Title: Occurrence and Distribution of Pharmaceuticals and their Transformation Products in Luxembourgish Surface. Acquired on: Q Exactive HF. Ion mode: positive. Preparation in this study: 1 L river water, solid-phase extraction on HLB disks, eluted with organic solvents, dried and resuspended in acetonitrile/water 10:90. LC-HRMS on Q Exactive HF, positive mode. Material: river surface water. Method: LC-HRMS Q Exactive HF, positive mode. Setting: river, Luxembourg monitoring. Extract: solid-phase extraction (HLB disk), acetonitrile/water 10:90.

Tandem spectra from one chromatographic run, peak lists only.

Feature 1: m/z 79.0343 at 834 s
mz|INTENSITY
63.998|1.00
61.011|0.34
62.019|0.08
62.990|0.03

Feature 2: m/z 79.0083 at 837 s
mz|INTENSITY
63.998|1.00
61.011|0.34
62.019|0.09
62.990|0.04

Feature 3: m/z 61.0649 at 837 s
mz|INTENSITY
61.065|1.00
61.040|0.36
61.011|0.34
61.087|0.01

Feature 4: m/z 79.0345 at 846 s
mz|INTENSITY
63.998|1.00
61.011|0.34
62.019|0.08
62.990|0.04

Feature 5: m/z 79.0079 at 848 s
mz|INTENSITY
63.998|1.00
61.011|0.34
62.019|0.09
62.990|0.04

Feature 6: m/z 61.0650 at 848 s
mz|INTENSITY
61.065|1.00
61.011|0.35
61.040|0.33

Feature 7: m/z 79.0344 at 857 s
mz|INTENSITY
63.998|1.00
61.011|0.35
62.019|0.09
62.990|0.04

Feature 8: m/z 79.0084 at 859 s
mz|INTENSITY
63.998|1.00
61.011|0.35
62.019|0.08
62.990|0.03

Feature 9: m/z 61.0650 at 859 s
mz|INTENSITY
61.065|1.00
61.011|0.32
61.040|0.30
61.087|0.01

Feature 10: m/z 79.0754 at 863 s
mz|INTENSITY
63.998|1.00
61.011|0.35
62.019|0.08
62.990|0.03

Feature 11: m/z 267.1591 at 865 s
mz|INTENSITY
267.158|1.00
249.148|0.39
203.143|0.23
221.154|0.21
231.138|0.17
189.127|0.15
225.127|0.14
207.138|0.14
107.086|0.13
123.081|0.12

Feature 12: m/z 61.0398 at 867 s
mz|INTENSITY
61.065|1.00
61.040|0.33
61.011|0.33
61.087|0.01

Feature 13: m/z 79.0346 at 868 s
mz|INTENSITY
63.998|1.00
61.011|0.34
62.019|0.09
62.990|0.04

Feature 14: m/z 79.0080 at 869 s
mz|INTENSITY
63.998|1.00
61.011|0.35
62.019|0.08
62.990|0.04

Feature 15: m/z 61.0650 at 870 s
mz|INTENSITY
61.065|1.00
61.040|0.31
61.011|0.29
61.087|0.01

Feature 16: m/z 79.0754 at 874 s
mz|INTENSITY
63.998|1.00
61.011|0.34
62.019|0.08
62.990|0.04

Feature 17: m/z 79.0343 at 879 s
mz|INTENSITY
63.998|1.00
61.011|0.35
62.019|0.09
62.990|0.04

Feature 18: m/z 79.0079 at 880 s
mz|INTENSITY
63.998|1.00
61.011|0.35
62.019|0.08
62.990|0.04

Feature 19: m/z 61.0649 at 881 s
mz|INTENSITY
61.065|1.00
61.040|0.24
61.011|0.24

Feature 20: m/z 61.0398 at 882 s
mz|INTENSITY
61.065|1.00
61.040|0.26
61.011|0.24

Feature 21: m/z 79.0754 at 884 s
mz|INTENSITY
63.998|1.00
61.011|0.35
62.019|0.08
62.990|0.04

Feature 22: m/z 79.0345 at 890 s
mz|INTENSITY
63.998|1.00
61.011|0.34
62.019|0.08
62.990|0.04

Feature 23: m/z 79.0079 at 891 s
mz|INTENSITY
63.998|1.00
61.011|0.34
62.019|0.08
62.990|0.04

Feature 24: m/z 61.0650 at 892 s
mz|INTENSITY
61.065|1.00
61.040|0.27
61.011|0.27

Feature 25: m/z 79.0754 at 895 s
mz|INTENSITY
63.998|1.00
61.011|0.35
62.019|0.08
62.990|0.04

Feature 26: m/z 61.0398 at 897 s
mz|INTENSITY
61.065|1.00
61.011|0.27
61.040|0.25

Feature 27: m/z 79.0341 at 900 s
mz|INTENSITY
63.998|1.00
61.011|0.35
62.019|0.08
62.990|0.04

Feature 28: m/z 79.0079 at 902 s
mz|INTENSITY
63.998|1.00
61.011|0.35
62.019|0.08
62.990|0.03

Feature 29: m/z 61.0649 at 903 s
mz|INTENSITY
61.065|1.00
61.011|0.22
61.040|0.20

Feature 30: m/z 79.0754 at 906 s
mz|INTENSITY
63.998|1.00
61.011|0.35
62.019|0.08
62.990|0.03

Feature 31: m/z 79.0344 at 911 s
mz|INTENSITY
63.998|1.00
61.011|0.35
62.019|0.08
62.990|0.04

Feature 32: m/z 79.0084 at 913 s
mz|INTENSITY
63.998|1.00
61.011|0.35
62.019|0.08
62.990|0.04

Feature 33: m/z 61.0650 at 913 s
mz|INTENSITY
61.065|1.00
61.011|0.26
61.040|0.24

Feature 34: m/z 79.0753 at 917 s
mz|INTENSITY
63.998|1.00
61.011|0.35
62.019|0.08
62.990|0.04

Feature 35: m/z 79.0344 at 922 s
mz|INTENSITY
63.998|1.00
61.011|0.35
62.019|0.09
62.990|0.03

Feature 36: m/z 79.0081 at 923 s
mz|INTENSITY
63.998|1.00
61.011|0.34
62.019|0.09
62.990|0.04

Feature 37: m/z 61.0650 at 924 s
mz|INTENSITY
61.065|1.00
61.011|0.25
61.040|0.21

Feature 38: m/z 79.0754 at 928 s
mz|INTENSITY
63.998|1.00
61.011|0.34
62.019|0.09
62.990|0.04

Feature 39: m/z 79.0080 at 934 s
mz|INTENSITY
63.998|1.00
61.011|0.34
62.019|0.08
62.990|0.04

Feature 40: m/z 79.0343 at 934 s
mz|INTENSITY
63.998|1.00
61.011|0.35
62.019|0.08
62.990|0.04

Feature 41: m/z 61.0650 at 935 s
mz|INTENSITY
61.065|1.00
61.011|0.26
61.040|0.24

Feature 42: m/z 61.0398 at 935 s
mz|INTENSITY
61.065|1.00
61.011|0.20
61.040|0.20

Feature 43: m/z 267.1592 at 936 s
mz|INTENSITY
267.157|1.00
203.143|0.18
249.148|0.17
221.154|0.17
69.034|0.11
231.138|0.09
119.086|0.08
221.133|0.06
123.081|0.06
161.133|0.06

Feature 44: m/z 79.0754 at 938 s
mz|INTENSITY
63.998|1.00
61.011|0.35
62.019|0.08
62.990|0.04

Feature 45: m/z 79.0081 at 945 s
mz|INTENSITY
63.998|1.00
61.011|0.35
62.019|0.08
62.990|0.04

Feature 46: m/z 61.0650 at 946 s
mz|INTENSITY
61.065|1.00
61.011|0.23
61.040|0.20

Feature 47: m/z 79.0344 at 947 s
mz|INTENSITY
63.998|1.00
61.011|0.35
62.019|0.09
62.990|0.04

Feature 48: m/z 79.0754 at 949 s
mz|INTENSITY
63.998|1.00
61.011|0.34
62.019|0.08
62.990|0.04

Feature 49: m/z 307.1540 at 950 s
mz|INTENSITY
307.152|1.00
289.143|0.27
261.149|0.25
289.179|0.24
261.185|0.22
95.086|0.19
219.138|0.17
151.076|0.16
229.123|0.16
243.138|0.15

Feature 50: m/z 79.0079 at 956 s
mz|INTENSITY
63.998|1.00
61.011|0.34
62.019|0.08
62.990|0.04

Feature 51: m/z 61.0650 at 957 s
mz|INTENSITY
61.065|1.00
61.011|0.23
61.040|0.18

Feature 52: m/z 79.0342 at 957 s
mz|INTENSITY
63.998|1.00
61.011|0.35
62.019|0.09
62.990|0.04

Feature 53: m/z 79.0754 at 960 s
mz|INTENSITY
63.998|1.00
61.011|0.34
62.019|0.08
62.990|0.04

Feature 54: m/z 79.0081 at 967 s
mz|INTENSITY
63.998|1.00
61.011|0.34
62.019|0.09
62.990|0.04

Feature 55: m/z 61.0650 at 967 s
mz|INTENSITY
61.065|1.00
61.011|0.26
61.040|0.18

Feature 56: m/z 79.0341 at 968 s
mz|INTENSITY
63.998|1.00
61.011|0.35
62.019|0.08
62.990|0.04

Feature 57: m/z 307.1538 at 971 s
mz|INTENSITY
151.076|1.00
307.152|0.82
207.138|0.42
189.128|0.31
289.180|0.29
289.143|0.19
261.148|0.14
261.185|0.13
95.086|0.13
123.081|0.13

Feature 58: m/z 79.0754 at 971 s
mz|INTENSITY
63.998|1.00
61.011|0.35
62.019|0.08
62.990|0.04

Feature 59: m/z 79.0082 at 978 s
mz|INTENSITY
63.998|1.00
61.011|0.35
62.019|0.08
62.990|0.04

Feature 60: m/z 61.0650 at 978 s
mz|INTENSITY
61.065|1.00
61.011|0.20
61.040|0.15

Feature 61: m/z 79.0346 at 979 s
mz|INTENSITY
63.998|1.00
61.011|0.35
62.019|0.09
62.990|0.04

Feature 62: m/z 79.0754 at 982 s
mz|INTENSITY
63.998|1.00
61.011|0.35
62.019|0.09
62.990|0.04

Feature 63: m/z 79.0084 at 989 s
mz|INTENSITY
63.998|1.00
61.011|0.34
62.019|0.08
62.990|0.04

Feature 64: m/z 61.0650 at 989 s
mz|INTENSITY
61.065|1.00
61.011|0.21
61.040|0.15

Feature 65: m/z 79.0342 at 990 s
mz|INTENSITY
63.998|1.00
61.011|0.35
62.019|0.08
62.990|0.04

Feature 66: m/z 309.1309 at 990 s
mz|INTENSITY
309.131|1.00
291.158|0.07
291.139|0.05
263.144|0.05
245.154|0.05
263.163|0.05
95.086|0.05
291.194|0.04
291.101|0.04
109.101|0.04

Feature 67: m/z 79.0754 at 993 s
mz|INTENSITY
63.998|1.00
61.011|0.34
62.019|0.08
62.990|0.03

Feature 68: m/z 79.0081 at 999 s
mz|INTENSITY
63.998|1.00
61.011|0.35
62.019|0.08
62.990|0.04

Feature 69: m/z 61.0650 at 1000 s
mz|INTENSITY
61.065|1.00
61.011|0.20
61.040|0.16

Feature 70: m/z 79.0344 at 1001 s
mz|INTENSITY
63.998|1.00
61.011|0.35
62.019|0.08
62.990|0.04

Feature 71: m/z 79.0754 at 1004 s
mz|INTENSITY
63.998|1.00
61.011|0.33
62.019|0.08
62.990|0.04

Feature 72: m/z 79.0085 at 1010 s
mz|INTENSITY
63.998|1.00
61.011|0.34
62.019|0.08
62.990|0.04

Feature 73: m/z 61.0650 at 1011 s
mz|INTENSITY
61.065|1.00
61.011|0.19
61.040|0.16

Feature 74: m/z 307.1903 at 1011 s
mz|INTENSITY
307.189|1.00
261.149|0.90
177.055|0.27
289.179|0.25
289.125|0.22
223.061|0.19
95.086|0.17
261.184|0.14
247.170|0.13
289.142|0.13

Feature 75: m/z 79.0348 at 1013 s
mz|INTENSITY
63.998|1.00
61.011|0.35
62.019|0.09
62.990|0.04

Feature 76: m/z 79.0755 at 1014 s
mz|INTENSITY
63.998|1.00
61.011|0.34
62.019|0.08
62.990|0.04

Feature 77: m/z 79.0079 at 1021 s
mz|INTENSITY
63.998|1.00
61.011|0.34
62.019|0.08
62.990|0.04

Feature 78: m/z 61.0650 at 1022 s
mz|INTENSITY
61.065|1.00
61.011|0.17
61.040|0.15

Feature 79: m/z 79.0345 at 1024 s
mz|INTENSITY
63.998|1.00
61.011|0.35
62.019|0.08
62.990|0.03

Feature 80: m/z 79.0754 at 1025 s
mz|INTENSITY
63.998|1.00
61.011|0.34
62.019|0.08
62.990|0.03

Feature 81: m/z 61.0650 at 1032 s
mz|INTENSITY
61.065|1.00
61.011|0.15
61.040|0.13

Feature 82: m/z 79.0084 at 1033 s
mz|INTENSITY
63.998|1.00
61.011|0.35
62.019|0.08
62.990|0.04

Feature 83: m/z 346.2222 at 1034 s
mz|INTENSITY
328.195|1.00
328.157|0.88
329.142|0.58
185.027|0.53
300.198|0.45
213.059|0.44
107.086|0.40
95.086|0.40
283.171|0.38
300.167|0.37

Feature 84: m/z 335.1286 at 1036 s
mz|INTENSITY
335.129|1.00
317.174|0.24
289.180|0.22
317.211|0.20
121.102|0.19
271.169|0.17
95.086|0.17
243.174|0.15
107.086|0.14
299.201|0.14

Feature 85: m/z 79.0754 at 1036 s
mz|INTENSITY
63.998|1.00
61.011|0.34
62.019|0.09
62.990|0.03

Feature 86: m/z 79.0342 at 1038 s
mz|INTENSITY
63.998|1.00
61.011|0.34
62.019|0.08
62.990|0.04

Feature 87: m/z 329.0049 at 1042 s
mz|INTENSITY
98.984|1.00
205.123|0.12
174.992|0.06
177.128|0.05
311.201|0.05
311.164|0.04
283.170|0.04
269.154|0.03
69.034|0.03
176.989|0.03

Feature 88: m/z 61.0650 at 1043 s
mz|INTENSITY
61.065|1.00
61.040|0.16
61.011|0.16

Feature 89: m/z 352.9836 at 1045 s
mz|INTENSITY
274.979|1.00
139.016|0.99
307.171|0.71
335.165|0.70
208.095|0.62
352.985|0.61
107.086|0.58
335.202|0.56
95.086|0.52
81.070|0.50

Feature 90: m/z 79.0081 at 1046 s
mz|INTENSITY
63.998|1.00
61.011|0.35
62.019|0.09
62.990|0.04

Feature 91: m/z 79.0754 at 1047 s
mz|INTENSITY
63.998|1.00
61.011|0.34
62.019|0.08
62.990|0.04

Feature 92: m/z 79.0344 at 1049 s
mz|INTENSITY
63.998|1.00
61.011|0.34
62.019|0.08
62.990|0.04

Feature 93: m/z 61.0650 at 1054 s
mz|INTENSITY
61.065|1.00
61.011|0.15
61.040|0.13

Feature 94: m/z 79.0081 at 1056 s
mz|INTENSITY
63.998|1.00
61.011|0.36
62.019|0.08
62.990|0.04

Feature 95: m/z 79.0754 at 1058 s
mz|INTENSITY
63.998|1.00
61.011|0.35
62.019|0.08
62.990|0.04

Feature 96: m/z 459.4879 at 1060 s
mz|INTENSITY
230.248|1.00
387.236|0.08
401.252|0.07
441.246|0.06
58.065|0.03

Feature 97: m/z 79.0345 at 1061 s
mz|INTENSITY
63.998|1.00
61.011|0.33
62.019|0.09
62.990|0.03

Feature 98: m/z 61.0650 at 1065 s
mz|INTENSITY
61.065|1.00
61.011|0.11
61.040|0.11

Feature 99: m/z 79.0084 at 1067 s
mz|INTENSITY
63.998|1.00
61.011|0.35
62.019|0.09
62.990|0.03

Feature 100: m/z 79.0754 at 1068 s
mz|INTENSITY
63.998|1.00
61.011|0.35
62.019|0.08
62.990|0.04
